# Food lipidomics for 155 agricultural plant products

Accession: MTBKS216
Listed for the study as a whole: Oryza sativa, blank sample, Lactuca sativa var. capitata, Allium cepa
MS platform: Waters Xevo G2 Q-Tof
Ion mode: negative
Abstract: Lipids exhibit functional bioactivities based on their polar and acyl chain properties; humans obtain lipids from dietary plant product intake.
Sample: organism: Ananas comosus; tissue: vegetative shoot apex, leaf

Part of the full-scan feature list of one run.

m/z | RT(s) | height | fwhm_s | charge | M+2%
908.482 | 31 | 3.5e2 | 2 | - | -
134.869 | 31 | 3.3e2 | 2 | - | -
967.489 | 31 | 2.0e2 | 5 | - | -
921.501 | 31 | 2.0e2 | 3 | - | -
930.475 | 32 | 4.7e2 | 10 | - | -
320.953 | 32 | 4.3e2 | 5 | - | -
332.948 | 32 | 4.2e2 | 5 | - | -
927.460 | 32 | 2.7e2 | 6 | - | -
937.474 | 32 | 2.6e2 | 7 | - | -
181.966 | 33 | 6.1e2 | 4 | - | -
338.061 | 33 | 2.9e2 | 6 | - | -
144.882 | 33 | 4.1e2 | 3 | - | -
1139.549 | 33 | 3.3e2 | 6 | - | -
703.410 | 33 | 3.2e2 | 5 | - | -
324.713 | 33 | 2.9e2 | 5 | - | -
676.419 | 33 | 2.7e2 | 6 | - | -
969.511 | 33 | 2.6e2 | 4 | - | -
439.233 | 34 | 4.6e2 | 4 | - | -
221.904 | 34 | 4.2e2 | 4 | - | -
1402.622 | 34 | 1.9e2 | 4 | - | -
116.009 | 35 | 3.6e2 | 5 | - | -
841.445 | 35 | 3.5e2 | 4 | - | -
794.449 | 35 | 3.2e2 | 5 | - | -
839.473 | 35 | 6.0e2 | 11 | - | -
100.935 | 35 | 3.7e2 | 14 | - | -
951.486 | 35 | 2.3e2 | 15 | - | -
1095.546 | 36 | 5.3e2 | 9 | - | -
322.719 | 36 | 6.0e2 | 11 | - | -
487.349 | 36 | 3.2e2 | 9 | - | -
222.911 | 36 | 2.6e2 | 8 | - | -
1182.541 | 36 | 2.3e2 | 3 | - | -
839.461 | 37 | 5.5e2 | 6 | 1 | -
703.401 | 37 | 3.9e2 | 3 | 1 | -
191.023 | 37 | 8.4e2 | 15 | - | -
116.005 | 37 | 4.3e2 | 3 | - | -
177.910 | 37 | 3.7e2 | 4 | - | -
930.492 | 37 | 2.8e2 | 4 | - | -
181.969 | 38 | 5.5e2 | 3 | - | -
966.474 | 38 | 4.0e2 | 10 | - | -
645.395 | 38 | 2.0e2 | 4 | - | -
